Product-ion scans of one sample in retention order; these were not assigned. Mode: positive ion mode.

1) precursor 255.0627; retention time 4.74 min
93.070 ... 6; 95.049 ... 6; 99.044 ... 8; 107.085 ... 9; 109.065 ... 6; 109.101 ... 6; 119.086 ... 6; 135.080 ... 6; 137.096 ... 6; 145.101 ... 11; 149.024 ... 6; 173.133 ... 6; 177.091 ... 8; 179.107 ... 6; 181.122 ... 7; 191.106 ... 7; 193.050 ... 9; 211.133 ... 6; 219.101 ... 7; 237.111 ... 11; 237.149 ... 7; 255.063 ... 100

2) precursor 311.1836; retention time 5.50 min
93.070 ... 7; 95.049 ... 5; 107.085 ... 7; 117.091 ... 6; 119.085 ... 6; 123.080 ... 7; 133.101 ... 6; 135.080 ... 9; 149.096 ... 5; 159.117 ... 5; 173.096 ... 6; 191.106 ... 5; 205.123 ... 6; 219.138 ... 5; 233.117 ... 6; 247.132 ... 10; 275.129 ... 7; 275.164 ... 11; 293.138 ... 10; 293.175 ... 8; 294.137 ... 7; 311.183 ... 100

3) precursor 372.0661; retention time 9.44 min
98.984 ... 100; 174.992 ... 35; 251.000 ... 23; 327.009 ... 9

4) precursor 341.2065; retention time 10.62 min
81.070 ... 35; 93.070 ... 27; 95.086 ... 39; 105.070 ... 25; 107.086 ... 23; 109.101 ... 36; 119.086 ... 25; 121.101 ... 44; 131.086 ... 22; 133.101 ... 46; 155.086 ... 27; 165.055 ... 38; 169.101 ... 26; 197.133 ... 26; 213.128 ... 29; 225.127 ... 23; 253.142 ... 23; 281.190 ... 37; 296.293 ... 32; 323.201 ... 30; 323.240 ... 34; 341.202 ... 100

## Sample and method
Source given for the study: environmental samples
Instrument: Q Exactive
Study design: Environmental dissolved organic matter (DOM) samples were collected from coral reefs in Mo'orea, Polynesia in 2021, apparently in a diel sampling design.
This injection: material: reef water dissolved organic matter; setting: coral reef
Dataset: Moorea2021 Diel PearlJam Recharge
